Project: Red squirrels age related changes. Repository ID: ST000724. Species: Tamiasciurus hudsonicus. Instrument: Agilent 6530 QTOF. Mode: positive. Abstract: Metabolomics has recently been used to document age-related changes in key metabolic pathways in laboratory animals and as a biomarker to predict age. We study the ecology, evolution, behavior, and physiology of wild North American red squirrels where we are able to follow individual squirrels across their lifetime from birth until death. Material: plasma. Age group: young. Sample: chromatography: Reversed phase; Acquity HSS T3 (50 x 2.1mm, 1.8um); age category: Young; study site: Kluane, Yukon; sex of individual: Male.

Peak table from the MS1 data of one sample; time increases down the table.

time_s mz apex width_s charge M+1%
1050 349.233 5.2e3 3 1 28
1050 327.127 4.2e3 5 - -
1050 287.120 4.2e3 6 - -
1050 265.145 4.0e3 5 - -
1050 461.248 3.4e3 5 1 34
1051 305.173 6.1e3 5 2 35
1051 547.253 4.7e3 5 1 29
1051 233.115 4.4e3 5 - -
1051 314.127 3.2e3 7 - -
1051 309.202 9.7e3 7 1 20
1051 263.155 3.4e3 5 - -
1052 231.612 6.3e3 4 2 28
1052 251.197 5.1e3 6 - -
1052 341.230 1.0e4 6 1 26
1052 279.055 4.0e3 5 - -
1052 234.590 3.2e3 5 - -
1053 217.086 3.8e3 6 - -
1053 321.243 2.2e4 5 1 23
1053 303.232 1.4e4 4 1 24
1053 158.055 8.6e3 6 2 24
1053 149.059 7.5e3 6 1 17
1053 357.209 3.3e3 10 - -
1055 277.180 6.0e3 6 1 23
1055 466.260 3.8e3 5 1 43
1056 264.158 4.0e3 5 - -
1056 290.268 2.2e4 4 1 17
1056 307.161 4.6e3 3 - -
1057 274.274 6.3e3 5 1 29
1058 333.200 7.2e3 3 1 24
1058 343.159 1.2e4 5 1 21
1058 615.415 6.7e3 4 1 40
1058 164.096 4.3e3 5 - -
1058 97.101 3.4e3 5 - -
1059 342.151 8.8e3 5 - -
1059 217.194 7.1e3 5 1 19
1059 621.429 5.1e3 4 - -
1059 405.228 4.8e3 19 - -
1059 155.095 3.7e3 5 - -
1059 111.117 3.2e3 5 - -
1060 334.295 7.0e3 6 1 23
1060 409.165 4.5e3 4 - -
1062 487.234 4.0e3 5 - -
1063 535.250 5.4e3 8 1 41
1063 172.170 1.2e4 5 1 13
1063 495.260 3.6e3 6 1 42
1064 606.385 1.1e4 7 1 33
1064 267.195 3.5e3 4 - -
1065 461.255 1.6e4 5 1 30
1065 333.177 9.6e3 4 - -
1065 249.183 5.5e3 7 1 17
1065 186.984 3.2e3 77 - -
1065 519.258 9.8e3 5 1 32
1065 329.212 4.5e3 5 - -
1066 369.205 4.8e3 6 - -
1068 251.166 1.0e4 5 1 19
1068 233.152 6.9e3 3 - -
1068 300.199 6.3e3 7 1 29
1068 168.983 3.2e3 88 1 21
1068 309.203 3.6e3 11 - -
1069 315.200 3.4e3 4 - -
1069 167.013 5.1e3 28 - -
1070 295.191 1.3e4 10 - -
1070 279.100 8.2e3 5 1 17
1070 279.153 3.8e3 6 - -
1071 317.184 8.1e3 5 - -
1071 267.161 5.7e3 3 - -
1071 221.153 3.5e3 5 - -
1071 351.252 1.5e4 5 1 21
1071 549.268 9.8e3 5 1 32
1071 261.148 8.1e3 5 1 20
1071 289.143 6.3e3 6 1 18
1071 527.286 3.9e3 5 1 35
1071 239.163 3.4e3 8 - -
1072 421.273 3.6e3 4 1 32
1072 430.317 5.9e3 6 1 32
1072 96.962 4.5e3 115 - -
1072 515.297 3.4e3 6 1 44
1073 230.248 7.3e3 6 1 22
1074 410.290 9.2e3 7 1 30
1075 285.102 5.2e3 5 - -
1075 530.296 4.8e3 6 - -
1075 141.127 3.7e3 6 - -
1076 275.165 6.7e3 4 - -
1076 140.565 5.8e3 4 - -
1076 519.258 5.4e3 6 - -
1076 225.144 5.2e3 5 - -
1076 171.137 4.7e3 5 - -
1076 153.127 3.5e3 5 - -
1077 583.216 1.3e4 4 1 31
1077 561.235 9.4e3 4 1 40
1077 385.204 4.3e3 4 1 34
1077 257.119 7.3e3 5 - -
1077 353.229 4.6e3 10 1 26
1078 269.176 1.5e4 5 1 18
1078 251.165 1.2e4 5 1 19
1078 344.227 2.2e4 5 1 23
1079 828.063 1.1e4 9 - -
1079 663.251 5.9e3 7 - -
1079 663.451 5.1e3 8 - -
1080 660.257 9.7e3 8 - -
1080 660.456 7.0e3 8 - -
1080 810.831 6.3e3 7 - -
1080 663.051 6.0e3 8 1 37
1080 830.563 4.5e3 9 2 54
1080 833.810 3.8e3 9 1 79
1080 659.857 1.3e4 8 1 19
1080 810.582 6.5e3 7 2 79
1080 826.324 5.3e3 8 2 80
1080 834.060 4.8e3 9 2 88
1080 606.385 4.7e3 6 1 38
1080 830.807 3.4e3 4 2 65
1080 782.572 3.3e3 7 - -
1081 660.057 1.4e4 8 - -
1081 659.657 8.3e3 7 1 56
1081 783.072 5.2e3 7 2 52
1081 782.822 5.0e3 8 2 86
1081 435.289 7.6e3 5 1 37
1081 947.409 6.5e3 5 2 63
1081 947.157 5.3e3 6 2 101
1081 818.638 4.8e3 4 - -
1081 811.330 3.7e3 6 - -
1081 810.331 3.6e3 8 - -
1082 828.314 2.1e4 8 1 69
1082 529.313 1.7e4 6 1 34
1082 829.814 7.7e3 8 2 65
1082 826.073 7.5e3 8 2 60
1082 817.946 6.7e3 7 - -
1082 453.300 5.2e3 5 1 33
1082 663.652 4.1e3 8 - -
1082 825.821 9.0e3 8 - -
1082 551.284 6.5e3 9 1 33
1082 662.851 4.9e3 8 - -
1082 834.308 4.6e3 9 - -
1082 493.279 4.1e3 7 1 35
1083 409.258 4.5e3 5 - -
1083 368.279 4.4e3 6 - -
1083 519.327 4.4e3 5 1 41
1083 479.334 3.7e3 4 - -
1083 335.253 3.3e3 4 - -
1084 356.280 1.5e4 5 1 24
1084 237.149 3.5e3 4 - -
1085 355.244 3.8e3 5 - -
1085 761.067 1.1e4 5 2 71
1085 760.818 7.1e3 5 2 150
1085 319.195 4.2e3 3 1 22
1086 280.189 3.5e3 5 - -
1087 697.305 5.1e3 7 1 42
1088 351.215 8.2e3 8 1 23
1088 283.188 5.8e3 6 - -
1088 261.185 4.1e3 5 - -
1088 267.159 1.8e4 4 1 15
1088 227.166 8.6e3 5 1 18
1088 344.278 3.7e3 6 1 29
1089 302.216 5.0e3 6 - -
1089 241.180 1.1e4 6 1 20
1089 259.191 4.0e3 6 - -
1090 281.174 1.9e4 6 1 18
1090 295.191 6.3e3 5 1 21
1090 938.708 3.7e3 8 - -
1090 938.309 7.4e3 8 1 14
1090 938.110 7.0e3 9 - -
1090 800.604 4.9e3 8 3 145
1090 311.216 4.0e3 11 - -
1090 960.330 3.6e3 8 - -
1091 938.508 5.2e3 9 - -
1091 937.911 5.0e3 8 1 46
1091 961.125 1.2e4 8 - -
1091 960.527 9.8e3 7 1 53
1091 961.324 7.7e3 9 - -
1091 801.100 5.6e3 8 - -
1092 800.771 6.8e3 8 3 88
1092 960.727 1.4e4 8 - -
1092 960.926 1.4e4 9 1 12
1093 257.121 7.0e3 5 - -
1093 257.118 7.0e3 6 1 17
1093 351.218 3.6e3 5 - -
1094 403.246 8.5e3 5 1 28
1095 113.964 4.5e3 100 - -
1095 297.192 4.4e3 7 - -
1096 746.810 1.3e4 5 2 68
1096 747.060 1.3e4 6 2 47
1096 995.079 1.2e4 5 3 146
1096 746.561 7.9e3 5 1 76
1096 355.194 4.1e3 6 - -
1096 225.147 5.6e3 6 1 18
1097 126.977 9.7e3 120 - -
1097 410.291 1.4e4 5 1 30
1098 363.100 5.2e3 5 - -
1098 215.165 4.4e3 6 - -
1098 279.163 3.4e3 10 - -
1099 155.143 6.3e3 5 1 15
1099 267.164 5.9e3 5 1 19
1099 289.142 2.2e4 5 1 17
1100 235.134 1.7e4 5 1 18
1100 281.176 7.2e3 6 1 21
1100 443.235 3.3e3 5 - -
1100 239.163 1.5e4 6 1 17
1100 149.060 6.2e3 5 - -
1100 199.169 3.9e3 6 - -
1100 111.117 3.8e3 5 - -
